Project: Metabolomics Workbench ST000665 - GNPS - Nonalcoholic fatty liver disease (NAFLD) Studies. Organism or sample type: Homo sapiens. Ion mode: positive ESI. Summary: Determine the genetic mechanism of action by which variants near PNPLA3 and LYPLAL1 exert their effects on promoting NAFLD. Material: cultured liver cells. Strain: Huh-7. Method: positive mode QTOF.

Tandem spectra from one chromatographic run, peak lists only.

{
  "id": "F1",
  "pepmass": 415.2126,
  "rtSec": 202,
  "data": {"196.9245": 2,"217.0148": 2,"226.2174": 1,"227.2155": 2,"295.0114": 2,"301.1419": 2,"303.0903": 5,"339.2727": 2,"354.9964": 2,"355.2552": 56,"397.3112": 2,"398.3089": 3,"398.3640": 3,"415.2081": 100}
}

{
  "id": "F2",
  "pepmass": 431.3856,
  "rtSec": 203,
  "data": {"81.0694": 2,"95.0864": 2,"107.0860": 1,"109.1047": 2,"116.9678": 11,"134.9759": 4,"147.1161": 2,"163.1492": 7,"173.1353": 5,"175.1522": 6,"181.1620": 3,"191.1419": 2,"193.1601": 5,"195.0359": 39,"198.1813": 4,"209.1513": 4,"209.1774": 4,"211.1682": 3,"226.1797": 3,"227.1620": 2,"227.1868": 2,"228.1958": 20,"237.0806": 51,"244.1891": 14,"244.2488": 9,"272.2435": 2,"349.2481": 4,"431.3818": 100}
}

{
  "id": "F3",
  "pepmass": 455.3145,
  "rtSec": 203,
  "data": {"59.0615": 11,"59.0746": 2,"149.0175": 2,"195.0340": 2,"261.1138": 4,"291.0355": 1,"335.2294": 1,"335.2688": 1,"349.2389": 3,"397.3340": 4,"397.3843": 1,"414.2727": 2,"455.3099": 100}
}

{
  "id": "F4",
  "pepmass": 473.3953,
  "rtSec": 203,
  "data": {"59.0627": 2,"70.0664": 3,"88.0762": 82,"116.9685": 7,"163.1578": 2,"195.0370": 25,"228.1924": 2,"237.0816": 8,"244.1975": 3,"279.0193": 5,"279.0902": 14,"293.0064": 2,"353.2338": 17,"371.2339": 3,"413.2492": 6,"414.2336": 3,"473.3895": 100}
}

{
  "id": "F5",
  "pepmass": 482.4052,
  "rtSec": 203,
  "data": {"88.0758": 1,"89.0600": 5,"89.0669": 3,"95.0829": 3,"97.0753": 3,"100.1137": 2,"133.0848": 16,"177.1086": 5,"184.0728": 1,"195.0373": 8,"223.0596": 4,"225.0655": 3,"271.2660": 5,"281.0552": 2,"283.1742": 40,"288.2853": 5,"288.3084": 5,"341.3070": 14,"349.2415": 3,"364.2136": 3,"441.3353": 4,"464.2957": 3,"465.1189": 9,"465.3772": 18,"465.3946": 12,"482.4078": 100}
}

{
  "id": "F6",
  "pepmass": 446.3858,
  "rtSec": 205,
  "data": {"59.0620": 61,"60.0639": 2,"83.0830": 5,"100.1074": 8,"184.0769": 3,"223.1526": 6,"228.2210": 3,"342.0188": 19,"364.2108": 11,"364.2274": 41,"446.3850": 100}
}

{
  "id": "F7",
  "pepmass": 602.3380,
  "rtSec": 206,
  "data": {"116.9659": 11,"134.9838": 2,"192.1378": 2,"195.0359": 96,"206.1510": 3,"217.0198": 37,"220.1687": 4,"221.1738": 35,"232.9762": 3,"232.9872": 4,"249.1703": 4,"250.1787": 37,"266.1744": 15,"294.1739": 12,"294.1918": 2,"334.2552": 2,"362.2943": 10,"408.3095": 67,"461.3648": 6,"542.2607": 3,"543.2753": 59,"544.2744": 8,"602.3375": 100}
}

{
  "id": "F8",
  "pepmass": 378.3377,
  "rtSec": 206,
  "data": {"59.0654": 3,"100.1130": 17,"201.0460": 20,"254.9680": 5,"256.9655": 12,"257.0048": 5,"257.9682": 7,"275.9912": 6,"279.0938": 100,"284.9656": 6,"343.3123": 2,"361.3025": 8,"361.3239": 3,"378.3396": 74}
}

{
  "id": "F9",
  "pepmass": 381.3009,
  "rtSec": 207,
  "data": {"59.0627": 2,"88.0738": 1,"149.0183": 1,"155.0873": 1,"172.9367": 1,"195.0344": 6,"196.1242": 2,"227.1427": 1,"239.0008": 10,"251.1748": 1,"255.1754": 2,"260.9640": 5,"303.9749": 2,"321.2203": 9,"339.2115": 3,"339.2285": 2,"363.3061": 11,"364.3160": 2,"381.2971": 100}
}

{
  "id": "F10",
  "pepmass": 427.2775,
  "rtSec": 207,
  "data": {"79.0525": 4,"100.1156": 61,"111.0800": 4,"148.8942": 5,"184.0695": 17,"185.1361": 12,"217.0170": 53,"232.9957": 100,"270.2760": 17,"324.3181": 23,"324.3288": 8,"324.8966": 15,"350.2287": 32,"350.2538": 24,"355.8758": 24,"391.3264": 25,"409.3629": 43}
}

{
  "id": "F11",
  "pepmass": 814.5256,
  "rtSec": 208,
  "data": {"184.0732": 9,"247.2457": 1,"299.2025": 1,"339.2866": 5,"462.2937": 1,"515.3728": 1,"637.4803": 8,"646.4102": 4,"655.4888": 16,"673.5027": 5,"754.4360": 1,"778.5237": 18,"796.5198": 44,"814.5327": 100}
}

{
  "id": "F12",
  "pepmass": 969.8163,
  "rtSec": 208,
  "data": {"349.2414": 48,"367.2507": 10,"659.5267": 100,"969.8104": 23}
}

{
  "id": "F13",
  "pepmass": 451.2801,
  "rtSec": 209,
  "data": {"59.0623": 49,"195.0391": 23,"214.9523": 3,"349.2445": 15,"350.2443": 100,"367.2509": 8,"368.2494": 18,"368.2622": 11,"391.0775": 4,"410.2564": 4,"410.2740": 22,"428.2783": 4,"451.2848": 46}
}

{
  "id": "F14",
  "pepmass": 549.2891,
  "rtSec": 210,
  "data": {"195.0361": 5,"217.0181": 34,"237.0748": 3,"238.9991": 100,"349.2278": 3,"349.2450": 7,"355.2622": 41,"447.2289": 5,"489.0567": 3,"489.1894": 4,"489.2130": 10,"489.2534": 3,"489.2627": 10,"489.2924": 4,"549.2894": 73}
}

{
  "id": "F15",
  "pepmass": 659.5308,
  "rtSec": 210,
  "data": {"349.2416": 100,"349.2734": 3,"367.2545": 19,"599.3172": 2,"599.3655": 2,"650.9630": 3,"659.5245": 90}
}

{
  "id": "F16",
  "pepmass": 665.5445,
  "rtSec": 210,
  "data": {"133.0891": 6,"177.1114": 2,"195.0351": 3,"221.1403": 4,"349.2433": 10,"355.2591": 100,"485.1693": 3,"665.5452": 22}
}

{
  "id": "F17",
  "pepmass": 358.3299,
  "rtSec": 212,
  "data": {"87.0462": 3,"88.0761": 2,"91.0540": 2,"165.0710": 3,"196.9169": 2,"228.0903": 3,"229.0385": 3,"256.9649": 12,"265.0662": 4,"298.3090": 16,"309.2886": 2,"341.0950": 100,"341.2479": 6,"341.3017": 5,"358.3327": 78}
}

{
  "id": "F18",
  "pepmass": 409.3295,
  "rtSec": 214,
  "data": {"149.0233": 11,"150.0296": 5,"167.0314": 2,"195.0346": 3,"215.0068": 2,"217.0179": 3,"299.2688": 2,"317.2965": 3,"349.2412": 100,"350.2546": 4,"367.2604": 13,"391.3391": 2,"392.2786": 3,"392.2982": 9,"409.3316": 6}
}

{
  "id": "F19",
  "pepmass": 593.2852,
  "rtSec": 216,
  "data": {"148.8873": 1,"177.1115": 1,"195.0361": 7,"217.0243": 2,"232.9827": 6,"251.0004": 2,"399.2574": 42,"531.2358": 2,"532.9775": 1,"533.2347": 1,"533.2943": 1,"535.3506": 2,"584.9266": 3,"593.2882": 100}
}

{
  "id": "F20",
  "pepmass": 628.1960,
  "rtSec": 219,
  "data": {"73.0477": 3,"149.0471": 2,"195.0361": 4,"207.0359": 5,"223.0640": 29,"225.0454": 2,"241.0755": 3,"266.9983": 24,"281.0493": 23,"285.0149": 5,"285.2616": 3,"297.0840": 7,"341.0168": 15,"355.0698": 96,"371.1012": 100,"389.1025": 3,"415.2545": 9,"429.0864": 24,"439.3468": 4,"445.1221": 25,"445.1483": 3,"524.2208": 2,"543.2488": 2,"568.2861": 4,"593.1575": 9,"611.1674": 5,"628.1919": 62}
}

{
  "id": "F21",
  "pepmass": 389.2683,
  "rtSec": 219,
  "data": {"116.9681": 29,"134.9786": 4,"149.0230": 9,"195.0360": 100,"371.0545": 20,"389.2676": 3}
}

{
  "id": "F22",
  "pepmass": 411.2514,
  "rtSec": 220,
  "data": {"149.0220": 4,"150.0257": 2,"195.0368": 2,"217.0180": 100,"411.2502": 64}
}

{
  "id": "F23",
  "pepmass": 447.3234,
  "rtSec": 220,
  "data": {"59.0626": 54,"116.9690": 13,"195.0362": 100,"217.0119": 3,"253.0890": 63,"371.0522": 19,"387.2515": 11,"389.0622": 14,"429.0875": 2,"447.3239": 59}
}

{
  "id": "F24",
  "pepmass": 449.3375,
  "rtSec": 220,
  "data": {"59.0624": 100,"116.9668": 8,"152.9978": 3,"170.9071": 6,"184.9271": 3,"195.0350": 18,"196.0375": 3,"217.0150": 3,"254.9983": 10,"255.0105": 11,"269.2015": 2,"346.9329": 5,"372.9775": 10,"376.2631": 5,"388.9784": 4,"431.0124": 10,"431.3671": 2,"431.3965": 10,"449.3378": 83}
}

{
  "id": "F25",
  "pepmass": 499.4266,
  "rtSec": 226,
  "data": {"59.0626": 67,"100.1116": 15,"111.0908": 3,"195.0356": 34,"217.0179": 5,"232.9787": 7,"291.0374": 5,"338.2378": 3,"345.9377": 3,"345.9488": 9,"359.2815": 9,"372.9603": 21,"373.9742": 31,"373.9975": 5,"379.2503": 21,"400.2610": 9,"439.2310": 10,"439.2592": 7,"439.2769": 23,"464.1016": 13,"499.4280": 100}
}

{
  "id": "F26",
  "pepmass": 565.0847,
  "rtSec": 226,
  "data": {"116.9678": 4,"195.0360": 31,"268.9472": 3,"295.0036": 2,"310.9957": 6,"329.0079": 14,"353.0428": 4,"371.0543": 100,"565.0803": 9}
}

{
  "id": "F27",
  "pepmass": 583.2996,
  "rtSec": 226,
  "data": {"116.9663": 9,"134.9770": 3,"195.0355": 100,"329.0062": 4,"371.0541": 65,"389.0650": 27,"565.0844": 11,"583.3041": 8}
}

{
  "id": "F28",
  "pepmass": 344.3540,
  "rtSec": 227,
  "data": {"88.0745": 3,"89.0619": 3,"91.0544": 3,"98.9852": 3,"106.0856": 3,"152.0628": 5,"215.0290": 6,"233.0385": 5,"251.0497": 7,"288.2874": 2,"326.3513": 2,"327.0100": 4,"327.0784": 100,"327.1922": 5,"327.2826": 3,"344.3504": 67}
}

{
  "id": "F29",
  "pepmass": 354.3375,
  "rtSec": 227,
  "data": {"59.0511": 12,"87.0443": 5,"89.0637": 5,"103.0752": 29,"119.0745": 3,"175.1315": 12,"195.0380": 5,"232.9865": 2,"233.9868": 6,"273.2610": 1,"294.0116": 3,"336.3603": 6,"354.3349": 100}
}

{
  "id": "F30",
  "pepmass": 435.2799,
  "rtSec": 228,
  "data": {"59.0632": 4,"59.0726": 3,"89.0601": 2,"145.0984": 3,"179.1320": 2,"195.0354": 16,"241.1317": 3,"253.0914": 5,"258.9843": 3,"314.9861": 21,"333.0089": 7,"374.0708": 5,"375.0103": 7,"375.2575": 100,"375.2908": 2,"376.2563": 3,"392.9579": 2,"393.2671": 3,"400.3249": 2}
}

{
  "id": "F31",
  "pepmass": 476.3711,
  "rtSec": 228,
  "data": {"55.0617": 12,"70.0761": 3,"88.0746": 31,"89.0621": 12,"100.1130": 100,"133.0813": 28,"195.0356": 23,"195.0448": 6,"375.2631": 71,"420.2374": 17,"459.2803": 35,"459.3226": 18,"476.3705": 36}
}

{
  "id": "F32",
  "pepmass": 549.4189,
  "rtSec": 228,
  "data": {"89.0592": 3,"116.9671": 5,"133.0813": 14,"177.1091": 8,"195.0364": 32,"237.0845": 13,"368.3428": 4,"472.2172": 5,"532.1611": 19,"540.8961": 44,"549.4141": 100}
}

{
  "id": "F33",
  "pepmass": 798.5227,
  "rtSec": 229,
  "data": {"184.0724": 23,"184.0856": 6,"217.0148": 13,"391.2796": 2,"411.0401": 4,"411.0616": 11,"412.0557": 6,"489.3467": 12,"489.3569": 7,"489.3674": 5,"612.3590": 8,"621.4833": 21,"621.5296": 3,"630.3766": 40,"639.5032": 78,"655.4883": 3,"657.4882": 23,"657.5347": 11,"675.4888": 6,"762.5015": 32,"762.5328": 9,"780.5094": 100,"780.5493": 21}
}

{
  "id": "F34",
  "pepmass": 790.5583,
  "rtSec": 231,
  "data": {"184.0730": 11,"301.2159": 1,"313.2741": 2,"344.2591": 1,"402.1962": 1,"421.3337": 1,"436.2789": 6,"449.3299": 1,"605.5481": 1,"613.4791": 9,"631.4937": 4,"649.5045": 2,"711.4508": 1,"729.4697": 1,"754.5036": 5,"772.5288": 19,"790.5503": 100}
}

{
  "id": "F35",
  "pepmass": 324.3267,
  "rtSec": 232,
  "data": {"60.0463": 2,"81.0725": 3,"100.1159": 2,"130.1589": 2,"195.0301": 12,"201.0479": 11,"201.0619": 3,"242.2478": 57,"264.0808": 6,"279.0916": 28,"307.1828": 11,"307.2464": 6,"324.3250": 100}
}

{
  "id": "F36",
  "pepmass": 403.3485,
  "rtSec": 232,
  "data": {"55.0553": 1,"69.0726": 1,"96.0888": 1,"109.1055": 1,"121.1008": 1,"135.1176": 2,"138.1346": 1,"145.1067": 2,"146.1040": 1,"150.1354": 2,"159.1142": 1,"162.1363": 1,"175.1441": 1,"214.1663": 1,"255.2029": 1,"259.2069": 1,"273.2214": 1,"275.2755": 1,"276.2772": 3,"294.2835": 11,"311.2828": 1,"342.9514": 1,"367.3231": 5,"367.3455": 2,"368.3242": 20,"385.3353": 7,"386.3387": 21,"403.3472": 100}
}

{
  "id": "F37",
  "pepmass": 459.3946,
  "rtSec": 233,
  "data": {"59.0623": 96,"100.1153": 6,"109.1002": 4,"121.0982": 6,"167.0771": 4,"184.0760": 3,"190.9398": 2,"195.0374": 5,"230.2008": 6,"322.2113": 7,"339.0031": 7,"349.2434": 9,"371.1721": 9,"399.2527": 4,"423.2751": 4,"424.3588": 4,"441.7983": 4,"442.3829": 13,"459.3947": 100}
}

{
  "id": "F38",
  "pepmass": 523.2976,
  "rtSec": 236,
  "data": {"89.0621": 7,"91.0557": 5,"117.0697": 63,"133.0832": 17,"177.1049": 19,"184.0732": 60,"185.0700": 22,"195.0350": 17,"221.1337": 11,"311.2913": 13,"311.3087": 4,"312.3044": 8,"325.1998": 9,"395.9486": 9,"401.2360": 14,"505.3463": 16,"523.2981": 100}
}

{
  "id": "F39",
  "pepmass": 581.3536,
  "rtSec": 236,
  "data": {"59.0626": 100,"59.0899": 4,"195.0366": 57,"358.3100": 6,"371.0537": 8,"391.3270": 3,"447.1867": 7,"503.0645": 11,"503.2212": 7,"519.3060": 11,"521.2150": 22,"521.2532": 64,"521.2772": 11,"521.3342": 11,"539.2560": 7}
}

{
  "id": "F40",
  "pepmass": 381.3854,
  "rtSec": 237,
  "data": {"102.0956": 1,"123.1154": 2,"153.0240": 3,"172.9421": 12,"184.0740": 2,"190.9499": 2,"195.0377": 8,"200.9710": 3,"209.1362": 4,"214.9480": 2,"216.9536": 4,"219.8768": 3,"238.9997": 12,"240.9858": 2,"258.9977": 4,"260.9526": 21,"303.9653": 2,"319.2966": 6,"321.2116": 62,"322.2115": 9,"336.3120": 4,"336.3243": 5,"339.2187": 23,"363.2683": 12,"363.3005": 12,"363.3200": 17,"364.2974": 3,"381.3848": 100}
}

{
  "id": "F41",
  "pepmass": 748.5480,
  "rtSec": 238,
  "data": {"125.0028": 1,"184.0725": 20,"185.0757": 1,"413.2649": 2,"571.4794": 1,"589.4811": 5,"675.1671": 1,"730.5308": 25,"731.2312": 1,"731.2577": 1,"746.1638": 1,"748.5441": 100}
}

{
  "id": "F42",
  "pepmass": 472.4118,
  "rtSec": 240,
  "data": {"59.0617": 29,"59.0678": 5,"100.1128": 13,"149.0242": 10,"184.0758": 3,"413.2588": 10,"472.4119": 100}
}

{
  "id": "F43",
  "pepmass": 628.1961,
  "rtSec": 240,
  "data": {"207.0318": 6,"223.0633": 24,"241.0764": 4,"266.9976": 15,"281.0517": 18,"285.0106": 3,"297.0859": 8,"341.0170": 17,"355.0697": 84,"371.1010": 100,"389.1114": 2,"429.0872": 15,"445.1181": 24,"593.1689": 6,"611.1654": 3,"628.1937": 51}
}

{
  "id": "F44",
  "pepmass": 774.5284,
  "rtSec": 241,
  "data": {"124.9975": 2,"184.0725": 53,"217.0200": 3,"277.2151": 2,"339.2826": 2,"395.3082": 2,"411.0525": 5,"474.2522": 2,"479.3634": 3,"549.4055": 2,"597.4777": 2,"615.4962": 45,"633.4980": 5,"633.5170": 9,"642.4104": 5,"738.5309": 3,"756.4536": 4,"756.5411": 100,"756.6070": 6}
}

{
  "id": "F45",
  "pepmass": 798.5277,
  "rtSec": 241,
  "data": {"149.0238": 1,"184.0727": 7,"279.1592": 1,"283.2072": 1,"339.2867": 3,"391.2842": 4,"413.2582": 1,"487.3780": 2,"578.3252": 1,"615.4816": 1,"621.4875": 3,"639.4965": 20,"657.5033": 5,"719.4536": 1,"739.4518": 1,"762.5021": 8,"762.5494": 1,"780.5189": 33,"798.5259": 100}
}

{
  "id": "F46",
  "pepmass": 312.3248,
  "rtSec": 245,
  "data": {"57.0710": 1,"58.0677": 1,"60.0831": 1,"100.1110": 1,"116.1077": 1,"116.9693": 1,"118.0859": 37,"130.1242": 1,"149.0226": 1,"167.1431": 1,"195.0346": 3,"221.1186": 3,"239.1384": 1,"277.2232": 1,"295.1935": 8,"295.2263": 5,"312.3255": 100}
}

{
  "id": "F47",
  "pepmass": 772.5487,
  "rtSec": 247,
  "data": {"184.0728": 22,"613.4799": 7,"631.4943": 4,"736.4889": 1,"754.5358": 57,"755.5848": 3,"772.5383": 100}
}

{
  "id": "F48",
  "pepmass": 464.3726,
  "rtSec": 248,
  "data": {"73.0797": 7,"74.0968": 100,"133.0834": 4,"149.0242": 54,"167.0285": 19,"207.0208": 5,"279.1587": 11,"391.2784": 44,"391.2995": 18,"464.3723": 61}
}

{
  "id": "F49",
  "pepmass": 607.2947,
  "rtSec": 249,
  "data": {"217.0170": 48,"301.1391": 3,"413.2648": 100,"607.2918": 37}
}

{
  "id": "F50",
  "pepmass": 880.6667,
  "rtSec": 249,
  "data": {"100.1122": 12,"391.2821": 2,"490.3884": 100}
}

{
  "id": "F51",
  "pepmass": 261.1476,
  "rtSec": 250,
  "data": {"98.9760": 100,"99.9799": 33,"116.9855": 4,"140.0029": 21,"141.0073": 12,"141.0228": 7,"149.0190": 10,"158.9948": 23,"159.0325": 6,"159.9998": 39,"160.0364": 14,"201.0302": 6,"201.0662": 21,"220.0573": 9,"226.1887": 6}
}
